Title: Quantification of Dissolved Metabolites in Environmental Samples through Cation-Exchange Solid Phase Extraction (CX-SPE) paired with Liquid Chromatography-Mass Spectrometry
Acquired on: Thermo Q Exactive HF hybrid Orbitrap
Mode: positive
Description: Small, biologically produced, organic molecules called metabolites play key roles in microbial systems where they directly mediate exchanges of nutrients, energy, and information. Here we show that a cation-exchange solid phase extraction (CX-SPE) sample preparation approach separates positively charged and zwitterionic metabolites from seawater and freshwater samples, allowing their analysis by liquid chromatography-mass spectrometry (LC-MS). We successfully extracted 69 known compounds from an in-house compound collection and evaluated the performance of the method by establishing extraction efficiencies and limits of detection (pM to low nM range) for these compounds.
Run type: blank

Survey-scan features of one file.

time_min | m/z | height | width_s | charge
0.15 | 270.148 | 1.7e6 | 52 | 1
0.15 | 149.023 | 1.2e6 | 18 | -
0.15 | 324.077 | 1.1e6 | 6 | 1
0.15 | 338.342 | 9.4e5 | 11 | 1
0.15 | 382.130 | 9.3e5 | 10 | -
0.15 | 428.276 | 8.0e5 | 9 | 1
0.15 | 117.114 | 7.2e5 | 6 | -
0.15 | 177.055 | 3.7e5 | 15 | -
0.15 | 257.153 | 3.7e5 | 11 | -
0.15 | 223.097 | 2.8e5 | 15 | -
0.15 | 460.270 | 1.5e5 | 14 | -
0.15 | 396.395 | 1.4e5 | 9 | 1
0.16 | 296.046 | 2.4e6 | 22 | -
0.16 | 194.085 | 3.1e5 | 81 | -
0.16 | 269.035 | 2.7e5 | 25 | -
0.16 | 75.056 | 2.5e5 | 9 | -
0.16 | 285.181 | 1.7e5 | 24 | -
0.20 | 93.022 | 1.5e6 | 23 | 1
0.20 | 341.104 | 3.1e5 | 16 | -
0.21 | 309.041 | 4.0e6 | 80 | 1
0.21 | 354.099 | 9.0e5 | 49 | 1
0.21 | 130.159 | 2.6e5 | 25 | -
0.21 | 441.271 | 2.5e5 | 82 | -
0.23 | 94.066 | 1.6e5 | 28 | -
0.24 | 74.061 | 3.7e5 | 12 | -
0.31 | 62.982 | 1.7e5 | 90 | -
0.36 | 128.954 | 3.0e5 | 35 | -
0.37 | 89.108 | 1.4e5 | 69 | -
0.50 | 272.970 | 1.9e5 | 92 | -
0.50 | 212.033 | 1.5e5 | 84 | -
0.77 | 368.099 | 5.9e5 | 80 | -
0.86 | 340.083 | 2.1e5 | 80 | -
0.88 | 125.082 | 4.2e5 | 116 | -
0.91 | 444.380 | 1.6e5 | 86 | -
1.03 | 85.077 | 3.3e5 | 4 | -
1.11 | 367.094 | 9.9e6 | 80 | -
1.11 | 445.165 | 4.4e5 | 101 | -
1.11 | 411.989 | 1.8e5 | 80 | -
1.14 | 429.016 | 1.6e5 | 77 | -
1.16 | 75.100 | 1.9e5 | 8 | -
1.38 | 336.196 | 4.2e5 | 8 | 1
1.40 | 721.507 | 2.3e5 | 8 | 1
1.41 | 102.092 | 2.9e5 | 5 | -
1.43 | 247.133 | 2.0e5 | 7 | 1
1.44 | 328.100 | 1.2e6 | 9 | 1
1.47 | 473.265 | 3.5e5 | 16 | 1
1.49 | 280.133 | 1.9e6 | 7 | 1
1.49 | 283.133 | 2.6e5 | 8 | 1
1.49 | 265.122 | 2.4e5 | 8 | 1
1.49 | 328.191 | 2.2e5 | 8 | 1
1.49 | 341.218 | 1.5e5 | 8 | -
1.50 | 237.128 | 2.2e5 | 7 | 1
1.50 | 227.103 | 1.7e5 | 7 | 1
1.54 | 237.091 | 4.8e5 | 7 | 1
1.54 | 255.102 | 3.1e5 | 7 | 1
1.58 | 300.069 | 7.3e6 | 7 | 1
1.58 | 358.122 | 5.9e5 | 7 | 1
1.58 | 101.060 | 1.5e5 | 11 | -
1.60 | 191.128 | 1.6e5 | 9 | -
1.63 | 183.078 | 2.5e6 | 7 | 1
1.63 | 98.985 | 1.2e6 | 7 | -
1.63 | 155.047 | 3.4e5 | 7 | -
1.63 | 140.011 | 2.9e5 | 7 | -
1.63 | 244.191 | 2.6e5 | 16 | 1
1.63 | 228.196 | 1.7e5 | 503 | -
1.63 | 127.016 | 1.5e5 | 8 | -
1.63 | 241.131 | 1.4e5 | 8 | -
1.64 | 199.181 | 1.9e6 | 12 | 1
1.64 | 75.100 | 1.8e5 | 230 | -
1.64 | 158.154 | 1.4e5 | 12 | -
1.67 | 207.159 | 3.4e5 | 7 | 1
1.67 | 217.107 | 2.1e5 | 8 | -
1.67 | 224.186 | 1.4e5 | 8 | -
1.69 | 257.234 | 1.9e5 | 11 | -
1.69 | 251.185 | 1.8e5 | 8 | -
1.71 | 163.133 | 2.0e7 | 6 | 1
1.71 | 180.159 | 3.4e6 | 6 | 1
1.71 | 144.138 | 5.9e5 | 8 | 1
1.71 | 101.097 | 2.7e5 | 6 | -
1.71 | 83.086 | 1.9e5 | 7 | -
1.72 | 107.071 | 2.9e6 | 6 | 1
1.72 | 89.060 | 1.3e6 | 7 | 1
1.72 | 130.086 | 4.5e5 | 7 | -
1.72 | 142.123 | 4.2e5 | 9 | -
1.72 | 208.191 | 3.9e5 | 7 | 1
1.72 | 185.115 | 2.9e5 | 6 | -
1.72 | 230.175 | 1.7e5 | 6 | -
1.74 | 222.149 | 2.6e5 | 8 | 1
1.74 | 93.041 | 1.6e5 | 403 | -
1.74 | 191.107 | 1.6e5 | 9 | -
1.75 | 226.180 | 4.0e5 | 10 | 1
1.75 | 130.123 | 2.7e5 | 8 | -
1.77 | 171.149 | 8.7e6 | 9 | 1
1.77 | 229.202 | 4.9e5 | 8 | 1
1.78 | 73.065 | 6.1e5 | 7 | -
1.80 | 196.170 | 7.0e6 | 12 | 1
1.80 | 194.154 | 7.2e5 | 11 | 1
1.80 | 149.117 | 5.1e5 | 6 | 1
1.80 | 254.223 | 5.1e5 | 10 | 1
1.80 | 198.185 | 2.3e5 | 13 | -
1.80 | 172.133 | 2.0e5 | 9 | -
1.81 | 179.064 | 6.3e5 | 8 | 1
1.81 | 187.075 | 2.6e5 | 9 | 1
1.81 | 432.281 | 1.8e5 | 11 | 1
1.81 | 204.138 | 1.7e5 | 11 | -
1.81 | 178.123 | 1.6e5 | 165 | -
1.81 | 122.097 | 1.5e5 | 34 | -
1.81 | 176.107 | 1.5e5 | 15 | -
1.83 | 184.170 | 1.9e7 | 11 | 1
1.83 | 388.254 | 4.6e5 | 10 | 1
1.83 | 102.092 | 3.7e5 | 62 | -
1.83 | 242.223 | 1.5e5 | 10 | -
1.84 | 193.144 | 2.6e5 | 7 | -
1.84 | 215.053 | 1.9e5 | 10 | -
1.84 | 136.076 | 1.7e5 | 11 | -
1.84 | 161.060 | 1.4e5 | 9 | -
1.86 | 182.154 | 4.7e5 | 13 | 1
1.86 | 135.081 | 2.0e5 | 9 | -
1.87 | 135.102 | 1.0e6 | 6 | 1
1.87 | 139.075 | 7.4e5 | 6 | 1
1.87 | 208.133 | 3.4e5 | 8 | 1
1.87 | 149.096 | 2.5e5 | 11 | 1
1.87 | 159.113 | 2.4e5 | 7 | -
1.92 | 173.060 | 2.1e6 | 8 | 1
1.92 | 344.228 | 6.9e5 | 9 | 1
1.92 | 180.138 | 2.4e5 | 14 | -
1.92 | 190.050 | 2.0e5 | 11 | 1
1.94 | 188.107 | 2.7e5 | 10 | 1
1.94 | 162.091 | 1.6e5 | 11 | -
1.94 | 168.138 | 1.5e5 | 16 | -
1.95 | 166.086 | 1.0e6 | 7 | 1
1.95 | 283.175 | 4.4e5 | 7 | 1
1.95 | 152.107 | 2.2e5 | 19 | -
1.97 | 300.202 | 7.7e5 | 7 | 1
1.97 | 187.144 | 2.0e5 | 8 | -
1.98 | 354.099 | 3.6e5 | 199 | -
1.98 | 184.133 | 2.2e5 | 13 | 1
1.98 | 257.153 | 1.5e5 | 97 | -
2.00 | 143.107 | 3.1e5 | 6 | 1
2.00 | 166.123 | 2.2e5 | 16 | -
2.00 | 456.073 | 1.4e5 | 7 | 1
2.01 | 317.128 | 1.5e6 | 6 | 1
2.01 | 244.986 | 3.3e5 | 6 | -
2.01 | 428.276 | 3.0e5 | 20 | 1
2.01 | 167.107 | 1.5e5 | 8 | -
2.01 | 286.012 | 1.5e5 | 6 | -
2.04 | 239.149 | 1.4e6 | 7 | 1
2.04 | 88.076 | 7.5e5 | 8 | 1
2.04 | 256.175 | 4.6e5 | 7 | 1
2.04 | 194.118 | 3.7e5 | 26 | -
2.06 | 100.076 | 2.8e6 | 6 | 1
2.06 | 80.050 | 2.1e5 | 18 | -
2.09 | 140.107 | 8.4e5 | 8 | 1
2.09 | 117.103 | 6.6e5 | 7 | 1
2.11 | 198.055 | 2.4e5 | 11 | -
2.11 | 174.091 | 1.4e5 | 13 | -
2.12 | 160.076 | 6.6e5 | 14 | -
2.12 | 171.055 | 2.5e5 | 15 | -
2.12 | 126.091 | 2.0e5 | 13 | -
2.12 | 112.076 | 1.8e5 | 12 | -
2.14 | 114.092 | 5.7e6 | 6 | 1
2.15 | 195.123 | 1.7e6 | 7 | 1
2.15 | 157.076 | 1.1e6 | 10 | 1
2.15 | 138.091 | 1.0e6 | 9 | 1
2.15 | 303.112 | 6.4e5 | 6 | 1
2.15 | 194.064 | 3.9e5 | 7 | 1
2.15 | 230.970 | 2.2e5 | 7 | -
2.15 | 212.149 | 2.1e5 | 6 | -
2.15 | 226.050 | 1.4e5 | 7 | -
2.15 | 240.181 | 1.4e5 | 7 | -
2.17 | 200.071 | 7.0e5 | 10 | 1
2.18 | 214.050 | 8.2e5 | 9 | 1
2.18 | 125.071 | 3.0e5 | 22 | -
2.20 | 131.060 | 5.0e5 | 6 | 1
2.23 | 146.060 | 1.4e6 | 7 | 1
2.23 | 137.071 | 1.9e5 | 7 | -
2.23 | 254.117 | 1.4e5 | 7 | -
2.25 | 140.034 | 5.2e6 | 5 | 1
2.25 | 166.086 | 2.2e6 | 5 | 1
2.25 | 122.024 | 1.9e6 | 5 | 1
2.25 | 110.060 | 1.3e6 | 6 | -
2.25 | 124.076 | 5.6e5 | 11 | -
2.25 | 201.066 | 4.9e5 | 5 | -
2.25 | 180.102 | 4.3e5 | 6 | -
2.25 | 109.076 | 4.1e5 | 224 | -
2.25 | 158.118 | 3.7e5 | 5 | -
2.25 | 211.144 | 3.2e5 | 4 | -
2.25 | 198.087 | 3.1e5 | 5 | -
2.25 | 163.050 | 3.1e5 | 5 | -
2.25 | 239.139 | 2.8e5 | 7 | -
2.25 | 188.071 | 2.4e5 | 8 | -
2.25 | 227.175 | 1.9e5 | 6 | -
2.25 | 94.029 | 1.7e5 | 5 | -
2.25 | 136.076 | 1.7e5 | 6 | -
2.25 | 156.102 | 1.6e5 | 12 | -
2.25 | 98.060 | 1.5e5 | 6 | -
2.25 | 168.102 | 1.5e5 | 5 | -
2.25 | 103.087 | 1.5e5 | 6 | -
2.26 | 174.055 | 8.4e6 | 4 | 1
2.26 | 152.071 | 1.7e6 | 4 | 1
2.26 | 151.096 | 1.5e6 | 4 | -
2.26 | 173.071 | 8.2e5 | 6 | 1
2.26 | 168.123 | 5.3e5 | 4 | -
2.26 | 98.072 | 4.6e5 | 6 | -
2.26 | 189.066 | 4.1e5 | 6 | -
2.26 | 74.061 | 4.1e5 | 10 | -
2.26 | 421.093 | 3.2e5 | 6 | 1
2.26 | 228.123 | 3.2e5 | 5 | -
2.26 | 196.154 | 2.8e5 | 4 | -
2.26 | 132.102 | 2.8e5 | 6 | -
2.26 | 187.050 | 2.7e5 | 33 | -
2.26 | 199.108 | 2.4e5 | 6 | -
2.26 | 197.128 | 2.3e5 | 5 | -
2.26 | 89.060 | 1.8e5 | 4 | -
2.26 | 154.086 | 1.7e5 | 6 | -
2.26 | 213.066 | 1.4e5 | 6 | -
2.28 | 124.087 | 2.7e6 | 5 | 1
2.28 | 138.055 | 9.5e5 | 6 | 1
2.28 | 125.082 | 9.3e5 | 6 | 1
2.28 | 144.102 | 3.1e5 | 8 | -
2.28 | 170.118 | 2.1e5 | 8 | -
2.28 | 135.097 | 1.7e5 | 7 | -
2.28 | 197.071 | 1.5e5 | 15 | -
2.28 | 187.108 | 1.5e5 | 7 | -
2.29 | 171.113 | 2.1e6 | 567 | -
2.29 | 190.050 | 2.8e5 | 8 | -
2.29 | 253.128 | 1.6e5 | 4 | -
2.29 | 188.128 | 1.5e5 | 8 | -
2.31 | 60.058 | 2.7e5 | 389 | -
2.34 | 119.061 | 1.8e5 | 14 | -
2.36 | 95.061 | 3.2e6 | 109 | 1
2.36 | 445.165 | 7.8e5 | 31 | 1
2.36 | 225.207 | 1.9e5 | 54 | -
2.37 | 172.116 | 2.0e5 | 175 | -
2.40 | 250.051 | 3.5e5 | 37 | -
2.42 | 60.045 | 3.2e5 | 132 | -
2.43 | 62.061 | 1.5e5 | 183 | -
2.46 | 172.076 | 8.8e5 | 29 | -
2.55 | 96.045 | 3.3e6 | 12 | 1
2.55 | 102.092 | 2.4e5 | 375 | -
2.55 | 97.048 | 2.0e5 | 12 | -
2.56 | 130.159 | 2.6e5 | 158 | -
2.62 | 128.954 | 1.7e5 | 41 | -
2.62 | 89.071 | 1.5e5 | 24 | -
2.73 | 146.060 | 3.5e5 | 21 | 1
2.73 | 88.076 | 2.6e5 | 17 | -
2.86 | 144.982 | 1.1e6 | 12 | 1
2.86 | 429.016 | 5.7e5 | 13 | 1
2.86 | 411.989 | 5.4e5 | 13 | 1
2.86 | 162.009 | 2.6e5 | 13 | -
2.86 | 353.936 | 2.5e5 | 12 | -
2.86 | 456.027 | 2.3e5 | 16 | -
2.86 | 164.007 | 1.4e5 | 11 | -
2.86 | 397.974 | 1.4e5 | 15 | -
2.89 | 60.045 | 2.8e5 | 24 | -
2.90 | 258.087 | 1.2e6 | 8 | 1
2.90 | 176.034 | 2.4e5 | 7 | -
2.90 | 185.944 | 2.2e5 | 10 | -
2.90 | 180.989 | 1.7e5 | 8 | -
2.92 | 147.055 | 9.7e5 | 40 | 1
2.92 | 296.046 | 8.8e5 | 179 | -
2.93 | 96.045 | 2.2e6 | 16 | 1
2.95 | 265.004 | 2.2e5 | 311 | -
2.97 | 88.076 | 2.6e5 | 10 | -
3.00 | 69.045 | 2.6e5 | 12 | -
3.09 | 130.086 | 2.4e5 | 37 | 1
3.11 | 120.056 | 9.7e5 | 15 | 1
3.12 | 125.082 | 3.9e5 | 36 | -
3.22 | 382.130 | 2.6e5 | 200 | -
3.23 | 60.045 | 2.9e5 | 6 | -
3.31 | 60.045 | 2.7e5 | 6 | -
3.31 | 122.024 | 2.2e5 | 14 | -
3.31 | 140.034 | 2.1e5 | 16 | -
3.34 | 125.043 | 2.7e5 | 24 | -
3.39 | 88.076 | 2.4e5 | 30 | -
3.40 | 60.045 | 2.6e5 | 4 | -
3.54 | 93.022 | 1.9e5 | 5 | -
3.56 | 120.056 | 1.7e6 | 15 | 1
3.57 | 309.041 | 2.4e6 | 387 | -
3.57 | 147.055 | 3.4e5 | 21 | -
3.59 | 153.074 | 1.8e6 | 19 | -
3.59 | 75.056 | 3.9e5 | 208 | -
3.59 | 172.087 | 2.3e5 | 20 | -
3.59 | 274.274 | 1.8e5 | 485 | -
3.61 | 60.045 | 2.8e5 | 19 | -
3.64 | 171.084 | 2.8e6 | 20 | -
3.65 | 170.100 | 1.5e5 | 21 | -
3.65 | 154.077 | 1.4e5 | 20 | -
3.67 | 92.037 | 2.8e6 | 729 | -
3.71 | 124.039 | 4.5e6 | 44 | 1
3.71 | 172.091 | 1.9e5 | 10 | -
3.73 | 176.001 | 4.3e5 | 4 | -
3.73 | 91.030 | 3.0e5 | 434 | -
3.73 | 154.080 | 1.4e5 | 10 | -
3.85 | 75.056 | 3.2e5 | 42 | -
3.85 | 60.045 | 3.2e5 | 71 | -
3.90 | 150.113 | 1.2e6 | 5 | 1
3.90 | 111.092 | 4.0e5 | 6 | -
3.93 | 116.071 | 2.8e6 | 20 | 1
3.93 | 98.060 | 1.7e5 | 21 | -
3.95 | 100.076 | 2.3e5 | 241 | -
4.17 | 110.060 | 4.2e5 | 22 | 1
4.28 | 88.076 | 3.5e5 | 35 | 1
4.34 | 115.087 | 1.6e5 | 27 | -
4.58 | 75.056 | 2.4e5 | 8 | -
4.69 | 117.066 | 2.8e5 | 8 | -
4.70 | 112.062 | 1.4e5 | 15 | -
4.78 | 75.056 | 2.6e5 | 15 | -
4.87 | 130.159 | 2.4e5 | 331 | -
4.89 | 273.089 | 2.3e5 | 25 | 1
5.04 | 404.078 | 3.3e5 | 17 | 1
5.06 | 383.218 | 3.3e5 | 426 | -
5.07 | 60.045 | 3.0e5 | 89 | -
5.09 | 96.045 | 5.5e7 | 17 | 1
5.09 | 136.062 | 5.1e5 | 20 | 1
5.09 | 268.014 | 1.5e5 | 286 | -
5.11 | 180.109 | 5.5e5 | 20 | 1
5.11 | 97.042 | 2.4e5 | 12 | -
5.11 | 530.143 | 1.6e5 | 23 | -
5.15 | 75.056 | 2.7e5 | 52 | -
5.17 | 107.967 | 4.0e5 | 20 | -
5.17 | 319.055 | 3.3e5 | 23 | 1
5.18 | 250.988 | 2.4e6 | 348 | 1
5.18 | 117.114 | 7.8e5 | 20 | 1
5.18 | 125.082 | 3.9e5 | 117 | -
5.18 | 276.196 | 2.1e5 | 426 | 1
5.18 | 257.153 | 2.0e5 | 17 | -
5.20 | 189.066 | 2.4e5 | 34 | 1
5.23 | 400.244 | 1.9e5 | 450 | -
5.39 | 174.137 | 2.2e5 | 16 | -
5.39 | 128.131 | 1.5e5 | 18 | -
5.52 | 88.076 | 2.2e5 | 240 | -
5.69 | 163.050 | 2.7e5 | 32 | 1
5.82 | 136.051 | 3.0e5 | 18 | -
6.16 | 125.082 | 4.1e5 | 122 | -
6.32 | 125.071 | 1.5e5 | 56 | -
6.33 | 128.954 | 1.5e5 | 81 | -
6.38 | 61.040 | 3.9e5 | 13 | -
6.43 | 445.165 | 6.4e5 | 100 | -
6.52 | 139.050 | 4.3e5 | 17 | 1
6.52 | 250.051 | 3.5e5 | 218 | -
6.55 | 136.051 | 2.0e5 | 19 | -
6.66 | 213.094 | 1.6e5 | 15 | -
6.71 | 188.092 | 4.2e5 | 15 | 1
6.74 | 202.017 | 4.9e5 | 9 | 1
6.76 | 287.007 | 2.9e5 | 17 | 1
6.77 | 318.123 | 4.8e5 | 14 | 1
6.79 | 245.981 | 3.8e5 | 17 | 1
6.83 | 137.046 | 8.2e5 | 14 | 1
6.83 | 457.069 | 1.8e5 | 22 | -
6.83 | 163.050 | 1.7e5 | 20 | -
6.87 | 141.034 | 1.8e5 | 13 | -
6.90 | 109.076 | 2.9e5 | 59 | 1
6.93 | 225.207 | 1.7e5 | 157 | -
6.93 | 125.071 | 1.5e5 | 33 | -
6.99 | 412.390 | 2.2e5 | 4 | -
7.05 | 60.045 | 3.3e5 | 40 | -
7.10 | 109.076 | 2.5e5 | 5 | -
7.15 | 75.056 | 2.9e5 | 91 | -
7.16 | 60.045 | 3.8e5 | 8 | -
7.19 | 190.050 | 2.3e5 | 23 | 1
7.23 | 62.061 | 2.5e5 | 84 | -
7.27 | 127.073 | 3.9e5 | 11 | -
7.29 | 60.045 | 4.3e5 | 10 | -
7.29 | 75.056 | 2.7e5 | 32 | -
7.37 | 189.066 | 1.9e5 | 19 | -
7.38 | 109.076 | 2.7e5 | 58 | 1
7.41 | 60.045 | 5.0e5 | 4 | -
7.43 | 93.022 | 1.8e5 | 278 | -
7.44 | 340.083 | 2.3e5 | 421 | -
7.44 | 128.954 | 1.8e5 | 37 | -
7.49 | 118.086 | 3.5e5 | 21 | -
7.50 | 213.123 | 4.9e5 | 252 | -
7.52 | 60.045 | 5.6e5 | 10 | -
7.55 | 213.094 | 1.7e5 | 28 | -
7.55 | 125.071 | 1.4e5 | 48 | -
7.57 | 140.034 | 3.8e5 | 15 | 1
7.57 | 159.076 | 1.7e5 | 259 | -
7.58 | 91.030 | 2.6e5 | 20 | -
7.58 | 93.041 | 1.6e5 | 226 | -
7.60 | 119.992 | 2.0e5 | 15 | -
7.61 | 181.011 | 8.7e7 | 17 | 1
7.61 | 180.008 | 1.5e6 | 17 | -
7.61 | 239.065 | 1.3e6 | 17 | 1
7.63 | 60.058 | 3.9e5 | 69 | -
7.63 | 165.988 | 1.5e5 | 16 | -
7.69 | 412.390 | 2.5e5 | 4 | -
7.69 | 213.094 | 1.6e5 | 7 | -
7.71 | 60.045 | 5.7e5 | 5 | -
7.71 | 291.112 | 1.7e5 | 11 | -
7.74 | 230.048 | 2.5e5 | 13 | 1
7.80 | 118.086 | 8.7e5 | 23 | 1
7.80 | 75.056 | 2.4e5 | 4 | -
7.83 | 100.076 | 2.2e5 | 187 | -
7.90 | 213.094 | 1.6e5 | 5 | -
7.91 | 60.058 | 3.4e5 | 10 | -
7.93 | 190.050 | 2.2e5 | 16 | 1
8.02 | 91.030 | 2.4e5 | 31 | -
8.14 | 72.081 | 1.8e5 | 22 | -
8.14 | 213.094 | 1.6e5 | 17 | -
